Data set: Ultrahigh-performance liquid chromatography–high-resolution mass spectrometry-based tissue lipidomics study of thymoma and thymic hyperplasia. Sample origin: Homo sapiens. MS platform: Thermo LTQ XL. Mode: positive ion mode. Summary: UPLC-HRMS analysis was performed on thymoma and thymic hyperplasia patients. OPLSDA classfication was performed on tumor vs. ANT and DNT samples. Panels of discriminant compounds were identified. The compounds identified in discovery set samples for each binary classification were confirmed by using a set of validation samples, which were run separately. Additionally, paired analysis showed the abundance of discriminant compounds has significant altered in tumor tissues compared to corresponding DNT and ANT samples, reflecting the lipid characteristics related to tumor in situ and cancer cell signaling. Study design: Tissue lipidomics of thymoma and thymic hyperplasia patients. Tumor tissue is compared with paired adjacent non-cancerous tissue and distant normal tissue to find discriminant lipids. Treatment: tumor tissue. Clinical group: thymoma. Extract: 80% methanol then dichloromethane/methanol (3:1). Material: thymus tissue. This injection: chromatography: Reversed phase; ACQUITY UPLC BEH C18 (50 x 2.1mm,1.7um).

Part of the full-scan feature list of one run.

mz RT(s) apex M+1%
102.127 8 2.9e5 -
102.127 24 2.8e5 -
640.438 28 1.6e5 -
104.106 30 4.9e7 6
204.123 30 5.9e6 8
137.045 30 7.4e5 -
132.101 30 7.4e5 -
218.138 30 6.3e5 3
118.086 30 5.5e5 -
116.070 30 4.0e5 -
269.088 30 2.5e5 -
104.106 31 5.9e7 0
132.076 31 4.7e6 -
190.912 31 2.4e6 -
126.021 31 4.6e5 -
158.964 31 3.2e5 -
102.127 32 9.6e6 4
317.241 32 2.7e6 7
100.075 32 4.5e5 -
409.181 32 1.8e5 12
104.106 33 5.8e7 0
102.127 33 9.3e6 4
190.912 33 4.2e6 1
105.110 33 3.0e6 1
342.860 33 8.5e5 -
326.886 33 5.5e5 -
478.833 33 3.3e5 -
365.156 33 2.7e5 11
307.043 33 2.4e5 -
321.130 33 1.7e5 7
104.106 34 5.4e7 0
132.076 34 4.6e6 2
170.032 34 1.3e6 1
275.212 34 1.2e6 6
112.086 34 6.3e5 -
116.070 34 6.3e5 -
175.001 34 5.3e5 -
494.807 34 2.1e5 -
204.123 34 4.3e6 -
132.101 34 2.5e6 3
